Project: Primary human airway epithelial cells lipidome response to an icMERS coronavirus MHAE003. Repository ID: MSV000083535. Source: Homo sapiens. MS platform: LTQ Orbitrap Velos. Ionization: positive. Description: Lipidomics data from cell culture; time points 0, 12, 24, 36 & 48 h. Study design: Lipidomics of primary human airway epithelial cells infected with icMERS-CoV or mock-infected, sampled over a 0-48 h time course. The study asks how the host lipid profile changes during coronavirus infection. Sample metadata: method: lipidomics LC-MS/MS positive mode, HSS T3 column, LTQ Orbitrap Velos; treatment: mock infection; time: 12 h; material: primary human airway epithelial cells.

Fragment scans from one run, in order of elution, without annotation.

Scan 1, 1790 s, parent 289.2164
{124.1060, 103}
{149.1512, 769}
{233.1289, 1000}
{245.9796, 107}
{247.2898, 737}
{261.1821, 240}

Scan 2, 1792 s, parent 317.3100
{75.0462, 166}
{93.0553, 577}
{107.0538, 142}
{151.1764, 43}
{177.1574, 127}
{191.2140, 240}
{193.2361, 33}
{203.2397, 31}
{205.2100, 102}
{215.2531, 35}
{243.1435, 40}
{256.9993, 34}
{260.2994, 36}
{261.2403, 177}
{299.3328, 1000}
{300.3363, 59}

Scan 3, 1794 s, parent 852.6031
{199.2440, 1000}
{228.1073, 131}
{331.3297, 52}
{459.5368, 68}
{460.7144, 40}
{487.4887, 78}
{503.6016, 62}
{531.5516, 44}
{681.6240, 32}
{767.7074, 32}
{834.7893, 145}
{835.8152, 713}

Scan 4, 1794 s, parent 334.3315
{111.1378, 220}
{123.1363, 528}
{167.1918, 294}
{219.1480, 388}
{220.0236, 178}
{224.2672, 786}
{226.2525, 204}
{250.2956, 1000}
{257.2522, 204}
{300.0980, 180}
{318.2408, 254}

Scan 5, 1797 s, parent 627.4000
{227.2023, 676}
{228.2133, 371}
{514.5178, 511}
{515.6074, 213}
{551.6008, 123}
{553.6528, 122}
{564.6861, 112}
{567.6608, 201}
{568.9053, 114}
{569.6695, 382}
{570.8810, 263}
{571.6650, 131}
{582.9877, 158}
{591.7746, 124}
{608.8616, 336}
{609.7858, 1000}
{610.6978, 236}
{618.8372, 174}

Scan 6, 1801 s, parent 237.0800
{116.9679, 517}
{134.9784, 79}
{195.0358, 1000}
{237.0830, 136}

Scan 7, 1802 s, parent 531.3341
{191.1425, 63}
{206.1665, 41}
{253.0988, 54}
{293.1308, 47}
{305.0955, 38}
{309.1610, 624}
{345.1251, 93}
{363.1349, 42}
{377.3018, 337}
{387.1717, 39}
{401.1877, 68}
{418.2919, 473}
{419.1970, 169}
{419.2959, 145}
{441.2550, 192}
{443.2342, 259}
{446.3597, 433}
{475.2599, 1000}

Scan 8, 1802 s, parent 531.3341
{419.4937, 35}
{441.4207, 42}
{446.5261, 139}
{475.4507, 1000}
{513.6093, 90}

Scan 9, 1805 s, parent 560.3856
{448.5422, 133}
{459.4798, 68}
{473.3640, 1000}
{475.4893, 60}
{497.4287, 152}
{499.7311, 95}
{500.4976, 129}
{501.4891, 132}
{502.6042, 131}
{504.6794, 122}
{513.7334, 93}
{515.5311, 149}
{516.6163, 84}
{525.5148, 87}
{541.6055, 466}
{542.5870, 762}
{543.5468, 452}
{550.9847, 81}

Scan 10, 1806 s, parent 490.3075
{378.4126, 44}
{399.4014, 37}
{416.4173, 53}
{430.4446, 53}
{432.4525, 51}
{434.1649, 220}
{445.4590, 49}
{454.7344, 30}
{455.4244, 73}
{471.6818, 112}
{472.4517, 1000}
{473.4157, 247}

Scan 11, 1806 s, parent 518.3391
{361.1564, 143}
{417.2186, 1000}
{473.2815, 596}

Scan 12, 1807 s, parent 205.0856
{119.1359, 94}
{133.1654, 39}
{145.0971, 47}
{148.1240, 49}
{159.1811, 109}
{163.1784, 1000}
{164.1624, 118}
{188.1447, 149}

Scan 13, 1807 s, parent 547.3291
{95.0858, 501}
{109.1014, 1000}
{123.0801, 315}
{123.1167, 805}
{133.0855, 347}
{135.0834, 310}
{140.1432, 728}
{149.0597, 413}
{153.9150, 304}
{292.2046, 903}
{300.1541, 331}
{349.8430, 315}
{386.3205, 369}
{417.2126, 401}
{425.4754, 298}
{487.4094, 573}
{488.4085, 514}
{528.4093, 521}

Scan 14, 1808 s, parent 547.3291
{292.3288, 93}
{434.5298, 38}
{445.5337, 62}
{446.5198, 41}
{471.6651, 48}
{472.8984, 47}
{473.5548, 214}
{474.5569, 128}
{475.5575, 62}
{487.5820, 259}
{489.6599, 291}
{491.4765, 149}
{501.7472, 54}
{503.5856, 37}
{528.6828, 268}
{529.6328, 1000}
{530.5686, 328}
{532.7585, 43}

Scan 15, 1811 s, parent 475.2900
{265.0970, 32}
{330.6812, 35}
{362.1609, 158}
{363.1619, 258}
{417.2085, 61}
{417.3674, 55}
{418.2215, 290}
{419.2252, 1000}
{475.2922, 213}

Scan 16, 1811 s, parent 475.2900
{417.4461, 172}
{418.3900, 1000}
{419.3359, 735}
{419.9461, 50}

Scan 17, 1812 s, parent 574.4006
{435.7301, 140}
{462.6732, 459}
{475.5721, 504}
{499.7403, 93}
{511.6787, 129}
{512.7199, 90}
{514.6246, 182}
{515.6068, 257}
{516.5886, 317}
{517.6807, 253}
{518.9136, 511}
{528.7640, 170}
{529.5917, 250}
{538.6017, 135}
{539.5848, 136}
{555.6918, 736}
{556.6456, 1000}
{557.5970, 396}

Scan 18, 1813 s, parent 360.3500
{106.0857, 41}
{106.9148, 51}
{109.1012, 41}
{111.1170, 54}
{115.0754, 186}
{122.0599, 103}
{134.8436, 40}
{183.9349, 37}
{191.1064, 1000}
{192.1097, 376}
{204.1373, 38}
{263.0450, 51}
{279.3286, 37}
{303.0773, 74}
{304.0808, 311}
{305.0938, 139}
{342.2788, 637}
{346.8715, 40}

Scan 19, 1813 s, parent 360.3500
{115.0853, 198}
{263.2543, 91}
{304.3300, 51}
{305.2636, 1000}
{306.1822, 46}
{307.2633, 139}
{319.3262, 137}

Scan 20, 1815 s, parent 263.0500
{132.1528, 1000}
{161.1841, 56}
{175.2178, 53}
{179.1840, 68}
{202.2606, 35}
{203.1905, 48}
{207.2233, 75}
{217.2540, 49}
{227.2837, 35}
{244.2313, 81}
{245.2866, 609}
{246.1675, 46}

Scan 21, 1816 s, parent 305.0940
{137.1791, 42}
{151.1973, 68}
{193.1870, 34}
{207.2440, 40}
{221.1364, 30}
{251.1741, 606}
{263.1681, 1000}
{264.0406, 71}
{277.2260, 33}
{288.2996, 31}

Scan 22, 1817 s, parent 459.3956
{273.2578, 63}
{291.2649, 325}
{331.3455, 41}
{332.3266, 124}
{333.3003, 181}
{337.4164, 47}
{375.3978, 37}
{385.2836, 34}
{386.4611, 48}
{399.3810, 96}
{401.4944, 58}
{403.2700, 519}
{413.4096, 85}
{417.4649, 38}
{425.5205, 38}
{427.3743, 34}
{441.5120, 1000}
{442.4664, 186}

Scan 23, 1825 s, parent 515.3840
{233.2958, 45}
{384.6788, 56}
{389.4120, 78}
{393.4331, 87}
{403.4463, 45}
{430.4198, 73}
{431.4721, 57}
{441.4657, 104}
{455.5356, 120}
{459.4131, 337}
{469.5046, 67}
{470.6652, 61}
{473.4954, 99}
{479.5496, 99}
{496.7131, 86}
{497.5723, 1000}
{498.4673, 197}
{506.3568, 56}

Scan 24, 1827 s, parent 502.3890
{221.2737, 40}
{292.3096, 97}
{295.3140, 98}
{331.2878, 214}
{442.5068, 74}
{444.4970, 90}
{445.4188, 328}
{446.4769, 392}
{455.8029, 48}
{456.8010, 109}
{457.4889, 1000}
{465.9037, 43}
{467.5224, 94}
{470.5674, 59}
{483.5811, 423}
{484.5413, 691}
{485.4868, 592}
{494.1227, 49}

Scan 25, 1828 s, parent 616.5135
{422.5164, 40}
{461.7395, 48}
{474.5778, 43}
{476.6515, 37}
{478.5860, 88}
{503.6531, 169}
{504.5949, 1000}
{505.5489, 61}
{530.6353, 77}
{544.6841, 214}
{545.7468, 34}
{557.7356, 105}
{571.6826, 73}
{586.7424, 459}
{597.7131, 40}
{598.7163, 108}
{599.7134, 83}
{601.7285, 477}

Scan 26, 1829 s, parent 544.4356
{429.5251, 89}
{459.2876, 139}
{463.5172, 114}
{472.8649, 71}
{484.4874, 183}
{486.5844, 232}
{487.8485, 242}
{488.7260, 391}
{498.6635, 82}
{499.5646, 303}
{502.7043, 85}
{508.5960, 111}
{512.6921, 63}
{514.6791, 73}
{525.6669, 272}
{526.6367, 1000}
{527.5782, 796}
{536.1293, 86}

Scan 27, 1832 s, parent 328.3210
{97.1014, 113}
{111.1170, 70}
{156.1748, 91}
{212.2371, 76}
{267.2681, 31}
{282.3158, 107}
{298.3108, 232}
{300.3263, 1000}
{310.3108, 476}

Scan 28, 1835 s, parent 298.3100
{280.2992, 8}
{298.3102, 1000}

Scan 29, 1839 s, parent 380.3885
{86.0693, 57}
{123.1257, 33}
{156.1747, 41}
{226.2865, 130}
{311.0594, 37}
{323.3904, 49}
{339.2766, 45}
{362.4487, 1000}
{363.4375, 95}

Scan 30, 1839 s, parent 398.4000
{99.0805, 40}
{183.1742, 57}
{338.3783, 35}
{354.3735, 51}
{355.3766, 529}
{356.3800, 84}
{380.3887, 1000}
{398.3948, 168}
